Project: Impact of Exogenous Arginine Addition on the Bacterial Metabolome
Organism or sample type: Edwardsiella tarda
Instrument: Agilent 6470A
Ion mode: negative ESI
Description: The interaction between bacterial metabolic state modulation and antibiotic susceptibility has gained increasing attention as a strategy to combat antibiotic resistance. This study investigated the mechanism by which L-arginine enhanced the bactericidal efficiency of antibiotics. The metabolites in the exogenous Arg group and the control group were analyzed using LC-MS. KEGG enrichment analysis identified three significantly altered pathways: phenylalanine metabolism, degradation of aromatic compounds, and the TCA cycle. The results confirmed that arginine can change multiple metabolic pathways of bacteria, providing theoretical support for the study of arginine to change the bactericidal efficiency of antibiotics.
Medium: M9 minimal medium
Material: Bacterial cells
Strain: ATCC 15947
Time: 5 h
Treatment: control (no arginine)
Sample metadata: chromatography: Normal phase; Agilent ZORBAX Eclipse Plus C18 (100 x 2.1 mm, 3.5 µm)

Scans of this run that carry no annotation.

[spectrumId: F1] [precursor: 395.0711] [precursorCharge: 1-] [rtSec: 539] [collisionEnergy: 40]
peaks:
	78.9578	8
	110.9839	6
	167.0105	8
	227.2014	100

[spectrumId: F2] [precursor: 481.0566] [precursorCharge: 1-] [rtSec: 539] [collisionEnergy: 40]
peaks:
	78.9577	15
	152.9947	28
	253.2171	100

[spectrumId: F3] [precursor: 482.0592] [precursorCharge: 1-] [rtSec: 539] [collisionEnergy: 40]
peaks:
	78.9578	19
	152.9948	38
	253.2172	100
	254.2204	49

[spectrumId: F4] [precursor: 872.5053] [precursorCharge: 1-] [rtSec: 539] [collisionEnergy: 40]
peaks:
	78.9578	60
	96.9683	5
	112.9840	4
	152.9947	100
	224.7818	5
	267.2328	65
	407.2201	58
	464.2779	31

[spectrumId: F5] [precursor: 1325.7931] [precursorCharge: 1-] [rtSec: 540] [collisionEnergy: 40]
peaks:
	217.8369	15
	227.2013	9
	267.2326	100
	395.2194	7
	464.2773	73

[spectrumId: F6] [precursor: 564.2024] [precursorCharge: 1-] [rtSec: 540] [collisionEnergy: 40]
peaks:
	78.9578	85
	96.9682	5
	99.9246	13
	114.9479	9
	115.9194	13
	116.9272	7
	141.9590	16
	150.9782	4
	152.9947	77
	178.8834	20
	179.8912	27
	180.8994	9
	196.8941	26
	205.9066	4
	205.9301	6
	217.8289	5
	235.9180	9
	236.9261	4
	267.2328	37
	277.9531	4
	421.2354	6
	487.1566	6
	504.1584	9
	528.1806	13
	546.1920	8
	564.2031	100

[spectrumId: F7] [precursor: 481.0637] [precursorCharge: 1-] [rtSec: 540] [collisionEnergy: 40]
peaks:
	78.9578	15
	152.9948	29
	253.2171	100

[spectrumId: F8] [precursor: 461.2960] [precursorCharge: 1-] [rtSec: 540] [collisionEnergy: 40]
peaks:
	217.9862	16
	218.0111	100
	267.2293	11
	280.8743	10
	314.9892	10
	398.9311	10
	400.9859	10

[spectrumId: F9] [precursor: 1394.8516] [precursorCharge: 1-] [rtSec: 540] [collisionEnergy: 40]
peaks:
	217.9686	5
	267.2328	100
	268.2362	4
	464.2776	73
	465.2807	4

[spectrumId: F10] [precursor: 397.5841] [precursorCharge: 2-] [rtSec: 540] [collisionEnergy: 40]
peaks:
	78.9578	12
	110.9840	10
	167.0106	8
	168.0139	4
	169.0148	8
	227.2012	74
	228.2045	55
	229.2073	100

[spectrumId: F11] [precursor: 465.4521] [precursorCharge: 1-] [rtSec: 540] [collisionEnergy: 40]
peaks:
	78.9577	5
	267.2328	34
	268.2365	100

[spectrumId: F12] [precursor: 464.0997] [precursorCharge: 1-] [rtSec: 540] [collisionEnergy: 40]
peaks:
	267.2331	100

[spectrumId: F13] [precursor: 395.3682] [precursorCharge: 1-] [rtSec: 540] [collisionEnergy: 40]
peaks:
	78.9577	8
	110.9840	7
	167.0104	9
	227.2014	100
	228.2046	7

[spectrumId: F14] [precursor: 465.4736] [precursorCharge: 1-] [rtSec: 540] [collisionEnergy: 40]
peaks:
	78.9577	4
	267.2328	33
	268.2365	100

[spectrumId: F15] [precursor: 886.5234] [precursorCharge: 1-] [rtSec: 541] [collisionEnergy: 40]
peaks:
	78.9578	6
	253.2168	41
	267.2327	100
	421.2356	22
	464.2775	59

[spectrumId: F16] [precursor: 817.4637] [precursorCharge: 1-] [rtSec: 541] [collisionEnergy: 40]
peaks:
	78.9575	9
	110.9837	6
	167.0105	7
	227.2010	67
	253.2168	100
	389.9860	4
	395.2198	49
	421.2357	48

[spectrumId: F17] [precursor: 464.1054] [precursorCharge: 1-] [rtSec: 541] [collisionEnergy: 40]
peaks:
	267.2332	100

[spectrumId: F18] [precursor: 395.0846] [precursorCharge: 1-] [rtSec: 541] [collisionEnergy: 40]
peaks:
	78.9578	9
	110.9839	7
	167.0105	9
	227.2014	100
	228.2050	4

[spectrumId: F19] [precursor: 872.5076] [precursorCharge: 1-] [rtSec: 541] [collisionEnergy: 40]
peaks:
	78.9578	65
	96.9684	5
	152.9947	100
	267.2328	55
	407.2196	65
	464.2776	32

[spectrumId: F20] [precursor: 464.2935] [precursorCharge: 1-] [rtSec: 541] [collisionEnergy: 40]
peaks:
	267.2332	100

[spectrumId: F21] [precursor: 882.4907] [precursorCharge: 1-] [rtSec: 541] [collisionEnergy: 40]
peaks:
	78.9577	10
	110.9839	4
	167.0103	4
	227.2012	46
	267.2328	100
	395.2204	21
	464.2776	55
	882.4887	8

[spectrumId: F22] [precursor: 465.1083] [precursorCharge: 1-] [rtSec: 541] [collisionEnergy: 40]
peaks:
	267.2336	100
	268.2364	25

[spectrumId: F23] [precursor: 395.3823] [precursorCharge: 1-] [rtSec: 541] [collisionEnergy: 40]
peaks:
	78.9578	9
	110.9841	7
	167.0106	10
	227.2016	100
	228.2049	7

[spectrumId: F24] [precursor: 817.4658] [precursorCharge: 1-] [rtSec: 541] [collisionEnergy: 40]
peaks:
	78.9578	11
	110.9839	6
	167.0112	5
	227.2012	63
	253.2172	100
	395.2193	42
	421.2361	43

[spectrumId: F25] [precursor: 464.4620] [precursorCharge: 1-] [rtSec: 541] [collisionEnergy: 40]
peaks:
	267.2333	100
	268.2363	7

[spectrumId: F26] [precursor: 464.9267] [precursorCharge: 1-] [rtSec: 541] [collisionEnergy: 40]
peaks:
	78.9578	4
	267.2333	100
	268.2363	13

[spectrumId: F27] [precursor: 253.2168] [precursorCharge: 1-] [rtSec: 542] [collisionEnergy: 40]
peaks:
	219.0261	1
	253.2175	100

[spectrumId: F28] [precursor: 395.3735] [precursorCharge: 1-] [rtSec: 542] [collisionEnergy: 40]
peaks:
	78.9578	10
	110.9840	7
	167.0105	10
	227.2017	100
	228.2048	6

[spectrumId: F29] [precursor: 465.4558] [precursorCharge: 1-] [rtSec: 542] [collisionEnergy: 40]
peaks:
	78.9577	5
	267.2328	35
	268.2364	100
	269.2391	4

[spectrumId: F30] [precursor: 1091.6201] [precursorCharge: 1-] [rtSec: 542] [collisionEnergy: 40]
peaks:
	78.9578	16
	152.9947	12
	196.0370	13
	267.2326	100
	268.2361	6
	464.2770	21
	626.3308	87
	627.3346	7

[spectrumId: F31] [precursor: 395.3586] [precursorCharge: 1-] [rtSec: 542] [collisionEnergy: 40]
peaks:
	78.9578	9
	110.9840	7
	167.0105	10
	227.2014	100
	228.2047	7

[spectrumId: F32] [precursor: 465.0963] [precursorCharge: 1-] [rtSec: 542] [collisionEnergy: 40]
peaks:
	78.9577	7
	267.2330	100
	268.2363	85

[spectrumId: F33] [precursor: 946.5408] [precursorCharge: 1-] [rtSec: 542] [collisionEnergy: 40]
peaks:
	78.9577	15
	152.9948	28
	253.2169	97
	267.2340	6
	481.2568	100
	482.2620	5

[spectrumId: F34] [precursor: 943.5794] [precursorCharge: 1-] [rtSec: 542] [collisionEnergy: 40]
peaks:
	78.9578	5
	267.2328	100
	268.2374	4
	464.2775	39
	478.2941	28

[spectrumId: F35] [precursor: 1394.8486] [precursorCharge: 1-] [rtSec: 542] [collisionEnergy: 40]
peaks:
	267.2328	100
	464.2775	80

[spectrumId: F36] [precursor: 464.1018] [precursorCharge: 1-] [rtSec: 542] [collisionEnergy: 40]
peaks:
	78.9578	8
	267.2333	100
	268.2364	51

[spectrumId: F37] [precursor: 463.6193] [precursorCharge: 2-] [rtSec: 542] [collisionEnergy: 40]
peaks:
	267.2328	100

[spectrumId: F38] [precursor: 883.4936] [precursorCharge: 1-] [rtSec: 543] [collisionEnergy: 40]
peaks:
	78.9577	18
	110.9840	6
	167.0106	7
	214.0465	4
	224.7820	6
	224.8048	5
	227.2011	48
	228.2049	25
	267.2328	100
	268.2361	59
	329.1064	5
	395.2188	23
	396.2224	18
	464.2770	40
	465.2803	47
	503.6098	4
	558.9962	4
	799.8824	4
	883.5001	13

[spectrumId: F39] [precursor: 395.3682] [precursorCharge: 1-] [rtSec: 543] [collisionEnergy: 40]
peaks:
	78.9578	9
	110.9840	6
	167.0105	10
	227.2015	100
	228.2045	7

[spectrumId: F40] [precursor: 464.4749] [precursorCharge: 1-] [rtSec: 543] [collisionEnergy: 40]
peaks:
	267.2332	100
